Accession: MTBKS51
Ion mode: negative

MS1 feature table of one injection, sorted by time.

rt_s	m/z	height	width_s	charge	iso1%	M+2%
4	218.866	9.1e0	3	-	-	-
5	263.862	8.0e0	4	-	-	-
5	180.913	5.1e0	4	-	-	-
5	147.940	2.0e0	4	-	-	-
6	191.939	3.0e0	4	-	-	-
6	164.898	5.1e0	4	-	-	-
6	106.991	3.4e0	5	-	-	-
7	173.870	1.8e1	5	-	-	-
7	263.870	9.1e0	5	-	-	-
7	130.884	3.0e0	6	-	-	-
8	160.898	6.7e0	3	-	-	-
9	159.897	5.2e0	4	-	-	-
9	264.877	2.0e0	4	-	-	-
9	190.928	2.6e1	5	-	-	-
9	145.929	1.3e1	8	-	-	-
9	101.937	8.0e0	2	-	-	-
9	180.902	6.1e0	4	-	-	-
9	171.868	3.0e0	4	-	-	-
10	128.929	5.1e0	7	-	-	-
10	525.696	2.0e0	5	-	-	-
10	183.016	1.7e1	8	-	-	-
10	234.911	3.0e0	6	-	-	-
11	100.929	5.1e0	3	-	-	-
12	134.986	1.3e1	16	-	-	-
12	230.871	4.1e0	3	-	-	-
12	186.881	4.1e0	5	-	-	-
12	469.791	5.1e0	4	-	-	-
12	101.942	4.1e0	6	-	-	-
13	223.917	3.0e0	4	-	-	-
13	173.875	1.2e1	6	-	-	-
13	178.847	4.1e0	4	-	-	-
13	229.018	3.0e0	5	-	-	-
14	103.922	1.5e1	10	-	-	-
14	104.928	3.0e0	6	-	-	-
14	163.930	2.0e0	6	-	-	-
15	118.941	5.1e0	5	-	-	-
16	274.861	6.1e0	3	-	-	-
16	160.897	4.1e0	4	-	-	-
16	162.894	1.0e1	4	-	-	-
16	103.917	8.4e0	4	-	-	-
16	190.873	5.1e0	4	-	-	-
16	229.018	3.0e0	5	-	-	-
17	206.972	1.8e1	5	-	-	-
17	183.019	1.4e1	4	-	-	-
17	129.929	1.0e0	4	-	-	-
17	159.893	6.1e0	5	-	-	-
17	158.910	2.0e0	6	-	-	-
18	146.937	1.7e1	9	-	-	-
18	116.930	2.1e1	7	-	-	-
18	218.872	7.1e0	6	-	-	-
18	144.894	3.0e0	5	-	-	-
18	195.910	3.0e0	3	-	-	-
18	207.924	3.0e0	4	-	-	-
19	138.911	3.0e0	3	-	-	-
19	105.924	2.0e0	4	-	-	-
20	102.949	3.3e1	32	-	-	-
20	469.780	7.1e0	5	-	-	-
20	128.930	6.1e0	4	-	-	-
20	162.932	3.2e0	5	-	-	-
20	145.932	7.1e0	6	-	-	-
20	176.838	3.0e0	4	-	-	-
21	178.836	3.3e0	5	-	-	-
21	178.867	3.0e0	5	-	-	-
22	116.930	1.6e1	11	-	-	-
22	162.982	1.3e1	9	-	-	-
22	100.932	5.1e0	5	-	-	-
22	190.925	1.8e1	3	-	-	-
24	161.890	6.1e0	2	-	-	-
24	164.894	4.1e0	7	-	-	-
24	174.880	6.1e0	4	-	-	-
24	156.891	5.1e0	4	-	-	-
24	100.939	4.1e0	3	-	-	-
26	390.883	2.0e0	4	-	-	-
26	134.983	1.4e1	5	-	-	-
26	262.863	1.2e1	7	-	-	-
26	469.770	8.7e0	5	-	-	-
27	306.840	4.1e0	5	-	-	-
27	162.892	1.1e1	6	-	-	-
27	420.798	5.1e0	4	-	-	-
28	172.873	4.1e0	7	-	-	-
28	206.972	2.0e1	5	-	-	-
28	146.937	1.6e1	4	-	-	-
28	151.930	3.0e0	5	-	-	-
29	152.899	6.1e0	6	-	-	-
29	132.866	4.1e0	4	-	-	-
30	134.868	5.1e0	5	-	-	-
30	150.923	4.1e0	5	-	-	-
31	160.895	6.5e0	4	-	-	-
31	115.919	4.1e0	4	-	-	-
31	218.865	9.2e0	4	-	-	-
31	420.786	4.1e0	4	-	-	-
31	182.898	3.0e0	4	-	-	-
32	217.860	8.1e0	5	-	-	-
32	117.930	4.1e0	5	-	-	-
33	178.978	1.9e1	5	-	-	-
33	145.928	1.5e1	5	-	-	-
33	210.950	6.1e0	4	-	-	-
34	162.936	2.0e0	4	-	-	-
35	146.937	1.8e1	8	-	-	-
35	469.785	8.1e0	3	-	-	-
